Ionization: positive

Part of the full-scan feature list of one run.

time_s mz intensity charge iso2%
130 366.959 1.2e2 - -
130 294.937 1.2e2 - -
130 331.927 1.2e2 - -
130 388.921 1.2e2 - -
130 376.899 1.1e2 - -
130 215.459 9.0e1 - -
130 199.923 8.5e1 - -
130 399.925 8.1e1 - -
130 143.112 6.7e1 - -
130 515.904 6.0e1 - -
130 285.897 5.4e1 - -
130 405.918 5.1e1 - -
130 223.490 4.6e1 - -
130 389.931 4.0e1 - -
130 231.477 1.4e2 - -
130 336.924 1.4e2 - -
130 241.460 1.4e2 - -
130 383.929 1.4e2 - -
130 169.966 1.3e2 - -
130 472.928 1.3e2 - -
130 372.901 1.2e2 - -
130 289.014 1.1e2 - -
130 142.526 1.0e2 - -
130 310.960 9.0e1 - -
130 335.916 8.5e1 - -
130 481.922 8.1e1 - -
130 290.923 7.8e1 - -
130 379.925 7.3e1 - -
130 525.938 6.0e1 - -
130 283.006 4.9e1 - -
130 168.966 4.8e1 - -
130 350.980 4.7e1 - -
130 281.896 3.9e1 - -
130 242.459 3.9e1 - -
131 282.932 7.0e1 - -
131 508.964 4.1e1 - -
131 109.981 4.0e1 - -
131 321.044 7.5e1 - -
132 384.836 4.2e1 - -
133 382.838 4.3e1 - -
